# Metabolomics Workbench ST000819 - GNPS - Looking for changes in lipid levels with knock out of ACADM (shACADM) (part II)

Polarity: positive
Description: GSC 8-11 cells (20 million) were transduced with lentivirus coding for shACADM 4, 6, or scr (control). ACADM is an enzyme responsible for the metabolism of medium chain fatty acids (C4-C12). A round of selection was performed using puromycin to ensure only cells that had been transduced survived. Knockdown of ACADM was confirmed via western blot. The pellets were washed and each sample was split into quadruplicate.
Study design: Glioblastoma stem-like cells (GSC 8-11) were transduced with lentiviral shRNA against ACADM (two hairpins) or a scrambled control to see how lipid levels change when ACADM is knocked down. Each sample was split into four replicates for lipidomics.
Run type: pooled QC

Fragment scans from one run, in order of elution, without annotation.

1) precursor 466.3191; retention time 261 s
<m_z>75.1027 225.1439 365.2479 374.2751 376.2910 425.2646 425.3430 436.3083 449.3292 466.3144</m_z>
<rel_int>3 2 2 5 59 17 4 100 5 30</rel_int>

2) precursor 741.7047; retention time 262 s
<m_z>184.0741 344.3469 350.3357 351.3449 367.0257 374.3565 667.3369 668.3430 724.4377 741.7147</m_z>
<rel_int>9 51 26 22 10 100 7 54 33 38</rel_int>

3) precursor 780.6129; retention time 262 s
<m_z>100.1143 360.3284 390.3374 413.2647 442.3198 443.3275 595.5054 621.4722 762.4912 780.6227</m_z>
<rel_int>7 14 9 100 12 19 12 5 10 20</rel_int>

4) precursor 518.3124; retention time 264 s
<m_z>180.9774 181.0854 338.3387 345.3390 360.3244 376.2969 458.2914 474.2230 483.3627 518.3131</m_z>
<rel_int>11 2 3 2 82 4 4 1 4 100</rel_int>

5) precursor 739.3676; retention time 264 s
<m_z>59.0624 173.1350 312.2614 336.3277 360.3317 370.3338 401.7596 677.2254 722.5002 739.3734</m_z>
<rel_int>4 4 8 5 12 4 4 6 4 100</rel_int>

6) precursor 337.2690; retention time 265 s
<m_z>109.1041 167.1173 192.1806 195.2361 201.0461 211.1028 212.1067 254.1539 279.0923 320.2983</m_z>
<rel_int>16 13 14 21 14 15 15 73 68 100</rel_int>

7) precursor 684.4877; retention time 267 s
<m_z>184.0724 344.3468 345.3513 346.3543 347.3566 495.4402 643.2873 661.2854 667.4630 684.4911</m_z>
<rel_int>21 3 7 7 3 11 76 2 1 100</rel_int>

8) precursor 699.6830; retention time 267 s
<m_z>360.3224 361.3262 362.3293</m_z>
<rel_int>51 100 52</rel_int>

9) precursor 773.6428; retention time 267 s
<m_z>376.2862 436.3081 773.6403</m_z>
<rel_int>12 100 66</rel_int>

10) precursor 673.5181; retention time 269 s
<m_z>184.0728 301.2866 319.2971 321.3143 336.1255 336.3262 338.3412 639.6030 656.6210 673.5205</m_z>
<rel_int>35 3 9 4 3 41 24 7 7 100</rel_int>

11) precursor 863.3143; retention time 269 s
<m_z>219.1734 357.3141 363.2779 525.9811 526.4820 694.6476 695.1468 863.3126</m_z>
<rel_int>1 30 1 74 5 100 6 73</rel_int>

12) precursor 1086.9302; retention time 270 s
<m_z>376.2924 412.2643 749.5963 1086.9340</m_z>
<rel_int>4 22 100 80</rel_int>

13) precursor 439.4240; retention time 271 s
<m_z>60.0485 100.1122 101.1106 102.0928 102.1289 303.3033 321.3122 338.3419 376.2895 439.4273</m_z>
<rel_int>5 3 3 100 53 2 4 41 8 98</rel_int>

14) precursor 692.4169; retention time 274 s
<m_z>88.1126 184.0692 338.3412 355.1076 577.5154 605.3123 657.5372 675.4888 675.6925 692.4172</m_z>
<rel_int>7 4 2 2 23 10 1 2 1 100</rel_int>

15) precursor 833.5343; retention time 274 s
<m_z>219.1725 417.1599 498.2154 592.2592 648.3295 704.3933 760.4343 770.5043 798.5112 833.5408</m_z>
<rel_int>10 49 4 12 8 10 4 14 7 100</rel_int>

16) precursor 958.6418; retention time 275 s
<m_z>271.2050 335.1772 338.3418 453.1230 509.1847 565.2468 621.3087 958.6434</m_z>
<rel_int>1 2 1 1 8 11 100 44</rel_int>

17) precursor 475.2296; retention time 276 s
<m_z>147.0204 361.1019 363.0934 363.1764 415.1466 417.1587 418.1608 419.1655 419.2490 475.2260</m_z>
<rel_int>6 6 4 11 8 13 18 100 7 67</rel_int>

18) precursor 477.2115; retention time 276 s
<m_z>159.0811 215.1425 223.0508 243.1736 271.2040 279.1154 305.0364 335.1750 361.0964 417.1602</m_z>
<rel_int>3 10 14 3 14 22 12 53 32 100</rel_int>

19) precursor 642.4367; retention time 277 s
<m_z>501.4281 511.1906 512.1931 513.1946 568.2570 569.2571 624.3185 625.3204 625.4129 642.4435</m_z>
<rel_int>6 2 9 10 4 11 4 100 3 9</rel_int>

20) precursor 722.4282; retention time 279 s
<m_z>102.1287 271.2065 279.1143 335.1776 433.1549 453.1230 509.1842 565.2479 621.3098 722.4195</m_z>
<rel_int>18 1 1 2 2 3 10 7 100 55</rel_int>

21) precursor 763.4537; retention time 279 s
<m_z>143.1180 143.1544 311.2574 312.2617 337.2741 338.2785 643.2935 703.2974 746.5061 763.4451</m_z>
<rel_int>16 100 27 26 24 26 8 39 30 61</rel_int>

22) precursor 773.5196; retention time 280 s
<m_z>153.1036 153.1379 184.0719 191.1418 219.1750 622.3151 639.3413 756.4770 756.5042 773.5233</m_z>
<rel_int>6 10 5 10 56 15 4 7 6 100</rel_int>

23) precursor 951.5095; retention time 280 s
<m_z>366.1387 621.3089 622.3102 638.3383 639.3381 657.2358 844.6030 862.6252 943.0029 951.5220</m_z>
<rel_int>27 61 100 19 40 49 20 29 49 56</rel_int>

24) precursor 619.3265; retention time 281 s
<m_z>307.2800 337.1416 337.1584 431.1429 478.4298 478.4664</m_z>
<rel_int>2 6 4 4 100 9</rel_int>

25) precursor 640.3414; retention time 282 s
<m_z>336.1811 454.1267 455.1288 510.1882 511.1906 566.2507 567.2532 622.3135 623.3141 640.3408</m_z>
<rel_int>5 5 6 15 24 8 28 6 100 15</rel_int>

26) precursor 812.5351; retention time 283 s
<m_z>311.2581 335.2581 337.2744 361.2751 363.2895 387.2896 596.4770 777.5079 795.5145 812.5422</m_z>
<rel_int>17 26 97 81 33 14 32 23 68 100</rel_int>

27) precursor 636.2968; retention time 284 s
<m_z>184.0740 265.1004 281.0970 337.1559 495.4305 507.1674 521.4540 533.2201 563.2337 619.2943</m_z>
<rel_int>12 2 2 9 2 3 4 2 3 100</rel_int>

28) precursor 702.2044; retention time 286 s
<m_z>184.0727 223.0648 281.0485 341.0174 355.0693 371.0998 429.0871 445.1196 644.2913 702.2122</m_z>
<rel_int>39 9 12 15 35 40 32 28 10 100</rel_int>

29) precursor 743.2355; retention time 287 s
<m_z>59.0634 123.0906 184.0728 222.0153 262.1794 683.4034 711.8690 712.3896 726.4607 743.2362</m_z>
<rel_int>11 8 1 2 2 1 1 2 2 100</rel_int>

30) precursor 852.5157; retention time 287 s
<m_z>575.4967 601.5181 834.5993 835.4881 852.5128</m_z>
<rel_int>2 100 2 18 39</rel_int>
